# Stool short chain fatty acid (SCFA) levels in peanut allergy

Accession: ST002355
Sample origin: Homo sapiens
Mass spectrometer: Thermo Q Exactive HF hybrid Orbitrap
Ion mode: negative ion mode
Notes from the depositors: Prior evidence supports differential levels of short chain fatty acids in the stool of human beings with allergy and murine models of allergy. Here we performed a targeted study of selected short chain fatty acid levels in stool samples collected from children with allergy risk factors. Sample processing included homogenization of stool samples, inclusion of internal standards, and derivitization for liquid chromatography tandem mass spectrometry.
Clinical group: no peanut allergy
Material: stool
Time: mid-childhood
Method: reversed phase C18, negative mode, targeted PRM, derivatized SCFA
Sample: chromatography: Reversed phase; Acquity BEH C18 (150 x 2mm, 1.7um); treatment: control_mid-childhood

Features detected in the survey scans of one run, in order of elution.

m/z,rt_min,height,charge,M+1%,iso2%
350.1484,9.10,4.2e4,-,-,-
225.8970,9.10,3.9e4,-,-,-
273.0744,9.10,3.8e4,-,-,-
180.0883,9.10,3.8e4,-,-,-
247.0011,9.12,3.7e4,-,-,-
364.1280,9.13,4.6e4,-,-,-
175.0506,9.13,4.1e4,-,-,-
230.0784,9.13,4.0e4,-,-,-
188.0226,9.13,4.4e4,-,-,-
199.0388,9.13,3.0e4,-,-,-
202.0815,9.14,4.7e4,-,-,-
241.0499,9.14,4.0e4,-,-,-
225.1070,9.14,3.6e4,-,-,-
213.0628,9.15,3.6e4,-,-,-
285.9087,9.15,3.4e4,-,-,-
194.9238,9.15,4.5e4,-,-,-
344.1479,9.15,3.4e4,-,-,-
156.0769,9.16,4.6e4,-,-,-
356.1479,9.16,4.4e4,-,-,-
301.1169,9.16,4.2e4,-,-,-
175.9587,9.16,3.5e4,-,-,-
362.1486,9.17,3.9e4,-,-,-
315.1326,9.19,4.2e4,-,-,-
229.1205,9.19,3.7e4,-,-,-
318.1212,9.20,4.7e4,-,-,-
322.1423,9.20,4.6e4,-,-,-
337.1534,9.20,4.5e4,-,-,-
221.0870,9.20,4.0e4,-,-,-
185.0658,9.20,3.6e4,-,-,-
303.1113,9.20,4.3e4,-,-,-
323.1012,9.20,4.3e4,-,-,-
340.1528,9.20,4.3e4,-,-,-
163.0983,9.20,4.3e4,-,-,-
349.1532,9.20,3.8e4,-,-,-
319.1063,9.21,4.1e4,-,-,-
262.0847,9.22,4.3e4,-,-,-
370.1271,9.22,4.3e4,-,-,-
296.1000,9.22,3.7e4,-,-,-
172.0720,9.22,4.6e4,-,-,-
159.9785,9.23,4.6e4,-,-,-
227.0572,9.25,4.8e4,-,-,-
281.1268,9.25,4.5e4,-,-,-
177.0663,9.26,4.8e4,-,-,-
308.1001,9.26,4.7e4,-,-,-
292.1319,9.26,3.9e4,-,-,-
377.1482,9.26,3.8e4,-,-,-
175.0506,9.27,4.6e4,-,-,-
251.0900,9.27,4.6e4,-,-,-
334.1270,9.27,4.5e4,-,-,-
268.1317,9.27,4.1e4,-,-,-
188.0673,9.30,4.4e4,-,-,-
163.0253,9.31,4.7e4,-,-,-
279.1213,9.33,4.5e4,-,-,-
231.0519,9.39,4.6e4,-,-,-
205.9659,9.47,4.1e4,-,-,-
233.9845,9.53,4.4e4,-,-,-
392.1593,9.54,4.7e4,-,-,-
281.0896,9.54,4.7e4,-,-,-
319.1063,9.54,4.6e4,-,-,-
320.1114,9.54,4.4e4,-,-,-
209.0829,9.57,4.5e4,-,-,-
296.1001,9.58,4.7e4,-,-,-
185.0654,9.58,4.7e4,-,-,-
233.1546,9.58,4.1e4,-,-,-
175.9587,9.60,4.2e4,-,-,-
308.1004,9.61,4.5e4,-,-,-
161.0559,9.65,4.6e4,-,-,-
182.0928,9.66,4.7e4,-,-,-
332.1479,9.66,4.2e4,-,-,-
302.1259,9.68,4.7e4,-,-,-
230.0784,9.69,4.8e4,-,-,-
164.9466,9.69,4.4e4,-,-,-
180.0883,9.70,4.5e4,-,-,-
151.0252,9.73,4.4e4,-,-,-
173.0575,9.73,4.3e4,-,-,-
175.0506,9.74,4.6e4,-,-,-
188.0226,9.75,4.7e4,-,-,-
233.1545,9.75,3.8e4,-,-,-
349.1531,9.75,4.6e4,-,-,-
159.9784,9.75,4.5e4,-,-,-
212.9826,9.76,4.4e4,-,-,-
161.0114,9.78,3.7e4,-,-,-
234.0882,9.82,4.5e4,-,-,-
326.1878,9.92,3.8e4,-,-,-
211.0389,9.94,4.7e4,-,-,-
332.1479,10.02,4.5e4,-,-,-
377.1482,10.08,4.7e4,-,-,-
303.1112,10.11,4.7e4,-,-,-
180.0883,10.31,4.8e4,-,-,-
239.1148,10.33,4.4e4,-,-,-
338.1487,10.64,4.8e4,-,-,-
229.0497,10.64,4.8e4,-,-,-
344.1114,10.66,4.7e4,-,-,-
311.1689,10.68,4.3e4,-,-,-
371.1587,10.74,4.6e4,-,-,-
229.0497,10.90,4.4e4,-,-,-
